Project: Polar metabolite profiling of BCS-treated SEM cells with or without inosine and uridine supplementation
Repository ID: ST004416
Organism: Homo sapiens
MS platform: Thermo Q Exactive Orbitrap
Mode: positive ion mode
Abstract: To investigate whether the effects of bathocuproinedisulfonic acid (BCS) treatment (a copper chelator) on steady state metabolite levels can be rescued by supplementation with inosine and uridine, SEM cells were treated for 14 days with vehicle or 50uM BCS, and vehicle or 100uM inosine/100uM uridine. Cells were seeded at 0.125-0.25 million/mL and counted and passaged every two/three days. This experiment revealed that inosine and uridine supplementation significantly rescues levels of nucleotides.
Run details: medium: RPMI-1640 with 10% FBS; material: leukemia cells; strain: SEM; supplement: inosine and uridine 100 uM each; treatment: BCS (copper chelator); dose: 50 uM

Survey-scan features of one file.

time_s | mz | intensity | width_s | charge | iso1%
565 | 367.072 | 1.1e5 | 22 | - | -
565 | 147.029 | 1.1e5 | 13 | - | -
565 | 256.175 | 1.1e5 | 168 | - | -
565 | 189.039 | 8.8e4 | 9 | - | -
565 | 166.086 | 8.6e4 | 119 | - | -
566 | 296.131 | 7.9e5 | 189 | - | -
566 | 132.102 | 1.4e5 | 61 | - | -
566 | 400.145 | 1.2e5 | 17 | - | -
566 | 184.101 | 1.1e5 | 9 | - | -
566 | 746.567 | 1.1e5 | 17 | - | -
566 | 488.124 | 1.0e5 | 28 | - | -
566 | 158.045 | 9.1e4 | 28 | - | -
567 | 337.087 | 4.7e5 | 15 | - | -
567 | 204.050 | 4.6e5 | 13 | - | -
567 | 262.103 | 2.8e5 | 24 | - | -
567 | 336.325 | 2.6e5 | 186 | - | -
567 | 444.078 | 2.0e5 | 8 | - | -
567 | 190.107 | 2.0e5 | 52 | - | -
567 | 390.063 | 1.6e5 | 44 | - | -
567 | 415.028 | 1.4e5 | 14 | - | -
567 | 353.107 | 1.4e5 | 39 | - | -
567 | 212.055 | 1.2e5 | 22 | - | -
567 | 401.069 | 1.1e5 | 48 | - | -
567 | 203.055 | 1.0e5 | 12 | - | -
567 | 140.034 | 9.3e4 | 107 | - | -
569 | 246.985 | 4.3e5 | 15 | - | -
569 | 264.071 | 2.9e5 | 39 | - | -
569 | 187.021 | 2.0e5 | 14 | - | -
569 | 449.034 | 1.9e5 | 9 | - | -
569 | 300.201 | 1.3e5 | 155 | - | -
569 | 524.105 | 1.1e5 | 37 | - | -
569 | 811.602 | 1.0e5 | 14 | - | -
569 | 812.613 | 9.6e4 | 69 | - | -
570 | 280.162 | 9.6e4 | 150 | - | -
570 | 416.001 | 7.7e4 | 13 | - | -
571 | 322.076 | 7.7e5 | 16 | - | -
571 | 249.108 | 6.4e5 | 5 | - | -
571 | 239.066 | 5.4e5 | 5 | - | -
571 | 221.077 | 5.2e5 | 15 | - | -
571 | 257.076 | 4.3e5 | 5 | - | -
571 | 247.092 | 3.5e5 | 6 | - | -
571 | 251.087 | 3.3e5 | 7 | - | -
571 | 295.113 | 3.0e5 | 5 | - | -
571 | 236.076 | 2.8e5 | 24 | - | -
571 | 184.009 | 2.5e5 | 14 | - | -
571 | 324.058 | 1.9e5 | 23 | - | -
571 | 391.085 | 1.7e5 | 56 | - | -
571 | 347.071 | 1.5e5 | 9 | - | -
571 | 379.026 | 1.5e5 | 44 | - | -
571 | 186.062 | 1.2e5 | 16 | - | -
571 | 429.063 | 1.2e5 | 30 | - | -
571 | 232.140 | 8.0e4 | 19 | - | -
572 | 268.102 | 1.5e5 | 28 | - | -
572 | 156.102 | 8.3e4 | 45 | - | -
572 | 337.000 | 6.4e4 | 6 | - | -
573 | 231.069 | 1.3e5 | 33 | - | -
573 | 449.090 | 1.1e5 | 34 | - | -
573 | 314.146 | 9.6e4 | 102 | - | -
573 | 388.086 | 8.1e4 | 13 | - | -
574 | 124.039 | 8.6e4 | 98 | - | -
576 | 184.066 | 6.4e5 | 28 | - | -
576 | 248.087 | 2.2e5 | 19 | - | -
576 | 303.068 | 2.2e5 | 16 | - | -
576 | 209.003 | 1.8e5 | 23 | - | -
576 | 193.159 | 1.4e5 | 150 | - | -
576 | 236.998 | 8.4e4 | 9 | - | -
576 | 106.086 | 7.6e4 | 31 | - | -
577 | 340.087 | 7.6e5 | 5 | - | -
577 | 158.154 | 6.5e5 | 178 | - | -
577 | 335.073 | 6.1e5 | 14 | - | -
577 | 276.071 | 5.3e5 | 5 | - | -
577 | 304.065 | 4.8e5 | 5 | - | -
577 | 427.087 | 4.7e5 | 9 | - | -
577 | 339.103 | 4.3e5 | 20 | - | -
577 | 457.303 | 3.8e5 | 186 | - | -
577 | 354.336 | 3.5e5 | 17 | - | -
577 | 203.066 | 3.4e5 | 23 | - | -
577 | 242.066 | 3.2e5 | 5 | - | -
577 | 214.071 | 3.1e5 | 5 | - | -
577 | 173.201 | 2.7e5 | 265 | - | -
577 | 412.389 | 2.4e5 | 6 | - | -
577 | 258.060 | 2.2e5 | 5 | - | -
577 | 184.049 | 2.0e5 | 24 | - | -
577 | 283.018 | 1.8e5 | 17 | - | -
577 | 202.071 | 1.8e5 | 34 | - | -
577 | 172.060 | 1.5e5 | 23 | - | -
577 | 302.243 | 1.5e5 | 34 | - | -
577 | 482.405 | 1.5e5 | 55 | - | -
577 | 410.373 | 1.4e5 | 136 | - | -
577 | 290.268 | 1.4e5 | 105 | - | -
577 | 132.077 | 1.4e5 | 13 | - | -
577 | 394.352 | 1.4e5 | 63 | - | -
577 | 328.109 | 1.2e5 | 24 | - | -
577 | 188.128 | 1.1e5 | 9 | - | -
577 | 142.123 | 1.0e5 | 133 | - | -
577 | 142.050 | 1.0e5 | 26 | - | -
577 | 514.121 | 1.0e5 | 16 | - | -
577 | 570.456 | 9.3e4 | 8 | - | -
577 | 153.091 | 8.6e4 | 14 | - | -
577 | 368.315 | 7.9e4 | 9 | - | -
578 | 338.076 | 1.9e5 | 14 | - | -
578 | 396.394 | 7.2e4 | 12 | - | -
579 | 290.145 | 1.3e5 | 14 | - | -
579 | 207.061 | 7.6e4 | 23 | - | -
579 | 335.037 | 7.5e4 | 8 | - | -
579 | 310.310 | 7.2e4 | 12 | - | -
580 | 243.026 | 2.2e5 | 16 | - | -
580 | 357.055 | 1.4e5 | 13 | - | -
583 | 433.094 | 2.4e5 | 51 | - | -
584 | 213.087 | 7.3e5 | 5 | - | -
584 | 303.082 | 6.7e5 | 5 | - | -
584 | 368.081 | 4.5e5 | 5 | - | -
584 | 214.071 | 4.3e5 | 5 | - | -
584 | 203.066 | 2.6e5 | 6 | - | -
584 | 306.081 | 2.1e5 | 3 | - | -
584 | 129.066 | 2.1e5 | 5 | - | -
584 | 265.111 | 2.0e5 | 52 | - | -
584 | 332.060 | 1.9e5 | 23 | - | -
584 | 246.060 | 1.9e5 | 64 | - | -
584 | 405.113 | 1.7e5 | 19 | - | -
584 | 390.102 | 1.7e5 | 13 | - | -
584 | 408.113 | 1.6e5 | 26 | - | -
584 | 182.081 | 9.4e4 | 17 | - | -
584 | 128.107 | 8.7e4 | 103 | - | -
584 | 506.257 | 7.8e4 | 13 | - | -
584 | 72.044 | 7.2e4 | 22 | - | -
584 | 286.248 | 6.8e4 | 8 | - | -
584 | 774.598 | 6.8e4 | 16 | - | -
585 | 400.305 | 8.1e4 | 30 | - | -
585 | 195.003 | 7.7e4 | 10 | - | -
585 | 814.629 | 6.2e4 | 14 | - | -
586 | 598.000 | 1.6e5 | 37 | - | -
586 | 304.161 | 1.0e5 | 18 | - | -
586 | 200.184 | 6.9e4 | 15 | - | -
587 | 319.063 | 7.0e5 | 52 | 1 | 11
587 | 105.110 | 1.1e5 | 27 | - | -
587 | 262.139 | 9.1e4 | 15 | - | -
587 | 458.306 | 6.0e4 | 12 | - | -
588 | 223.075 | 2.8e5 | 19 | - | -
588 | 312.092 | 2.6e5 | 57 | - | -
588 | 184.141 | 1.9e5 | 42 | - | -
588 | 442.099 | 1.7e5 | 55 | - | -
588 | 431.079 | 1.7e5 | 43 | - | -
588 | 347.071 | 1.6e5 | 26 | - | -
588 | 387.070 | 1.1e5 | 13 | - | -
588 | 333.021 | 1.1e5 | 12 | - | -
588 | 361.037 | 1.1e5 | 26 | - | -
588 | 421.075 | 8.7e4 | 7 | - | -
588 | 449.336 | 7.8e4 | 18 | - | -
588 | 246.001 | 7.8e4 | 14 | - | -
588 | 356.082 | 7.3e4 | 23 | - | -
588 | 335.037 | 7.3e4 | 6 | - | -
588 | 200.128 | 6.1e4 | 16 | - | -
590 | 244.079 | 4.2e5 | 11 | - | -
590 | 234.077 | 3.5e5 | 35 | - | -
590 | 230.027 | 3.3e5 | 44 | - | -
590 | 447.073 | 2.1e5 | 51 | - | -
590 | 263.049 | 1.4e5 | 27 | - | -
590 | 264.047 | 1.2e5 | 30 | - | -
590 | 478.062 | 1.1e5 | 12 | - | -
590 | 471.218 | 9.4e4 | 11 | - | -
590 | 163.133 | 7.7e4 | 22 | - | -
590 | 244.066 | 6.9e4 | 12 | - | -
590 | 112.050 | 6.6e4 | 13 | - | -
590 | 396.113 | 6.5e4 | 5 | - | -
590 | 251.046 | 5.7e4 | 13 | - | -
591 | 214.032 | 3.7e5 | 28 | - | -
591 | 245.026 | 1.8e5 | 15 | - | -
591 | 192.987 | 1.1e5 | 18 | - | -
591 | 247.043 | 7.6e4 | 40 | - | -
591 | 242.175 | 6.8e4 | 25 | - | -
591 | 460.077 | 6.1e4 | 11 | - | -
592 | 369.053 | 1.6e5 | 15 | - | -
592 | 263.054 | 1.5e5 | 30 | - | -
592 | 327.031 | 1.4e5 | 27 | - | -
592 | 133.079 | 8.1e4 | 19 | - | -
592 | 189.196 | 7.9e4 | 29 | - | -
592 | 290.056 | 7.8e4 | 12 | - | -
592 | 72.081 | 7.0e4 | 16 | - | -
592 | 159.157 | 5.9e4 | 23 | - | -
593 | 299.037 | 3.7e5 | 12 | - | -
593 | 319.222 | 2.7e5 | 56 | - | -
593 | 307.026 | 1.1e5 | 9 | - | -
593 | 463.070 | 1.1e5 | 20 | - | -
593 | 457.202 | 6.6e4 | 7 | - | -
594 | 143.045 | 6.4e4 | 11 | - | -
594 | 176.139 | 6.3e4 | 15 | - | -
595 | 345.042 | 4.2e5 | 19 | - | -
595 | 318.081 | 1.3e5 | 20 | - | -
597 | 281.027 | 1.5e5 | 19 | - | -
597 | 295.149 | 1.5e5 | 13 | - | -
597 | 415.084 | 1.2e5 | 19 | - | -
597 | 276.155 | 8.1e4 | 11 | - | -
597 | 118.065 | 7.0e4 | 15 | - | -
597 | 118.079 | 6.4e4 | 15 | - | -
598 | 231.097 | 4.7e5 | 11 | - | -
598 | 249.108 | 4.5e5 | 6 | - | -
598 | 363.032 | 3.2e5 | 18 | - | -
598 | 205.082 | 1.5e5 | 20 | - | -
598 | 164.128 | 1.3e5 | 57 | - | -
